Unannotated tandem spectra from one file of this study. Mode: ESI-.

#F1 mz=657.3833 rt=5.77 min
mz,intensity
640.393,999
657.383,861
641.396,363
265.148,317
594.387,164
630.364,152
181.072,134
202.079,119
642.399,82
631.367,54
595.390,54
632.362,51
266.151,42

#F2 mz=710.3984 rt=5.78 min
mz,intensity
710.398,999

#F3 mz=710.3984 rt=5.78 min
mz,intensity
115.004,999
202.079,58

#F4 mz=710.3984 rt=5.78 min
mz,intensity
115.004,999
202.079,82

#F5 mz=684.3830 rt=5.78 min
mz,intensity
88.988,999
594.388,161
684.385,155
202.079,94

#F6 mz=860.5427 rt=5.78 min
mz,intensity
265.148,999
96.960,655

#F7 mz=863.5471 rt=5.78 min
mz,intensity
860.543,999
861.546,491
863.547,51

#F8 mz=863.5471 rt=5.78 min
mz,intensity
96.960,999
267.145,921
98.956,841
265.148,621
266.151,547
268.148,320
98.964,153
202.079,70

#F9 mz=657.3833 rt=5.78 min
mz,intensity
202.079,999
594.387,596
203.082,153
657.382,105
88.041,75
327.205,69
228.172,67

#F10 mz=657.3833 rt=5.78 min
mz,intensity
594.387,999
202.079,899
341.219,509
469.339,407
228.172,236
657.390,192
210.160,162
193.134,152
203.082,138
88.041,114
267.183,112
323.209,102
595.392,99

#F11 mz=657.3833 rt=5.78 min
mz,intensity
202.079,999
594.388,521
203.083,123
228.173,89
88.040,84
327.204,69
469.343,66

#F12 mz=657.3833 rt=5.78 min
mz,intensity
202.079,999
611.410,478
594.389,205
342.222,179

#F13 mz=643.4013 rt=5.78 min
mz,intensity
597.395,999
202.079,345
342.222,294
343.224,245
472.348,217
228.171,181
471.344,172

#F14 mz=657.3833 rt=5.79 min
mz,intensity
657.383,999
202.079,218
594.388,156
73.043,50
203.082,37
327.204,16

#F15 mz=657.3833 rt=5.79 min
mz,intensity
657.384,999
594.388,128
73.043,52
341.219,42
469.340,25
595.390,10
323.209,9
202.079,8

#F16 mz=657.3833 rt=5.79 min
mz,intensity
657.383,999
594.388,155
202.079,154
73.043,47
203.082,20
341.218,14
595.395,13

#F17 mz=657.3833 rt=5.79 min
mz,intensity
611.411,999
657.382,692
202.079,211
342.222,197
343.225,173
610.409,150
341.219,122
609.406,122

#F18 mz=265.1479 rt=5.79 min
mz,intensity
265.148,999

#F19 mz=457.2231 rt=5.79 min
mz,intensity
457.223,999

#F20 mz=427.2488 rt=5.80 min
mz,intensity
427.250,999
202.079,34

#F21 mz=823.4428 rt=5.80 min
mz,intensity
411.218,999
341.212,241
823.443,170
383.222,104
412.221,59

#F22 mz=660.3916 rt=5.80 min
mz,intensity
660.392,999
152.996,912
171.006,875
78.959,632
433.236,471
202.079,171
279.233,147
597.397,123

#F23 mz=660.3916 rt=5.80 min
mz,intensity
660.391,999
152.996,116
597.396,116
202.079,103
171.007,99

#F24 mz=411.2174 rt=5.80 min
mz,intensity
411.217,999

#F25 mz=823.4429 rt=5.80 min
mz,intensity
823.443,999

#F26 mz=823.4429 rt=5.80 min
mz,intensity
411.217,999
341.212,750
339.196,195
383.222,77
412.221,55
123.045,51
323.200,49
202.079,47

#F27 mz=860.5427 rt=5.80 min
mz,intensity
657.383,999
640.393,935
265.148,442
860.543,425
658.386,365
641.396,337
630.364,212
181.072,196
202.079,183
594.387,151
457.223,103
659.389,80
631.367,76
642.399,74
632.362,70
266.151,61
595.390,57

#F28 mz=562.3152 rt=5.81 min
mz,intensity
562.315,999

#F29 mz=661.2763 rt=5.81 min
mz,intensity
640.393,999
657.383,649
641.396,366
658.386,229
594.386,146
202.079,88
642.399,82
630.364,81
181.072,54
659.389,54
595.390,51

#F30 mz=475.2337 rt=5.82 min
mz,intensity
475.234,999

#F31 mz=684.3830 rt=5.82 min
mz,intensity
88.988,999
202.079,101
594.388,68

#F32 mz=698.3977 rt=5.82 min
mz,intensity
640.393,999
641.396,360
594.387,148
642.399,81
595.390,44

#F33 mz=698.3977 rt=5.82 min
mz,intensity
103.004,999
202.079,165

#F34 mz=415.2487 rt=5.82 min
mz,intensity
415.249,999

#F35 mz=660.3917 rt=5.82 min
mz,intensity
78.959,999
152.996,606
171.006,321
433.236,210
202.079,101

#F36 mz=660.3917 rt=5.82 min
mz,intensity
202.079,999
78.959,774

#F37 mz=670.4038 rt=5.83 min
mz,intensity
670.404,999

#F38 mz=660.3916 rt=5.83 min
mz,intensity
660.391,999
202.079,110
597.395,109

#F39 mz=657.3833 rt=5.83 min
mz,intensity
657.383,999
202.079,211
594.388,167
73.043,50
203.081,34
327.205,19
595.393,12
469.341,11

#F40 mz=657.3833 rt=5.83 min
mz,intensity
657.384,999
594.388,135
73.043,52
341.219,43
469.340,24
323.209,9
595.391,9
202.079,8
410.241,5

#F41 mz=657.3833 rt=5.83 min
mz,intensity
657.383,999
202.079,143
594.388,127
73.043,50
203.082,23

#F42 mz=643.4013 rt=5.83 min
mz,intensity
597.396,999
596.393,135
342.222,131
343.225,127
595.391,123
472.348,85
202.079,78
341.219,74
344.227,73
471.346,57

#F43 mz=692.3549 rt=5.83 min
mz,intensity
96.960,999
692.355,168

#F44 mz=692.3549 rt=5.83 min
mz,intensity
96.960,999
692.356,114

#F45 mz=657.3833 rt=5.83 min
mz,intensity
594.387,999
202.079,579
341.220,414
469.339,343
657.383,263
228.172,171
193.135,117
210.161,117
88.041,85
203.082,81
267.182,76
323.209,70
595.389,58
285.194,54
410.240,53
129.103,44
129.067,43

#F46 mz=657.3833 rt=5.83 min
mz,intensity
202.079,999
594.388,654
203.083,140
657.384,122
327.204,83
469.342,69
88.041,65
228.170,45
595.388,42

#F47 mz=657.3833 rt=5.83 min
mz,intensity
202.079,999
594.387,809
469.338,145
203.082,140
657.383,139
88.040,114
228.171,94

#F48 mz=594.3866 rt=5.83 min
mz,intensity
594.387,999

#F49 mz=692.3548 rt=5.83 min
mz,intensity
96.960,999

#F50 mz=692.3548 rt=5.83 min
mz,intensity
96.960,999

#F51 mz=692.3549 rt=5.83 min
mz,intensity
96.960,999
692.356,214

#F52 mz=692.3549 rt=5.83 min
mz,intensity
96.960,999
692.355,163
202.079,47

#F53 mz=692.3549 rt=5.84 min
mz,intensity
96.960,999

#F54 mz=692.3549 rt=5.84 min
mz,intensity
96.960,999
202.079,40

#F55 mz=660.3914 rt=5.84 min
mz,intensity
660.391,999
597.396,123
202.079,84

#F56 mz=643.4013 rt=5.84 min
mz,intensity
597.396,999
595.391,125
596.393,122
342.223,120
343.225,115
341.219,69
472.348,68
344.227,57
202.079,54
471.346,53

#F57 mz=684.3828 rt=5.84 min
mz,intensity
88.988,999
594.387,516
684.388,156
202.079,125

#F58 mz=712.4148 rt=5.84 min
mz,intensity
594.387,999
117.019,415
89.024,162
115.004,141

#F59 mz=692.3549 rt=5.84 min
mz,intensity
96.960,999
692.355,152

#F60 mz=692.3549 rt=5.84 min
mz,intensity
96.960,999
692.356,162
202.079,58
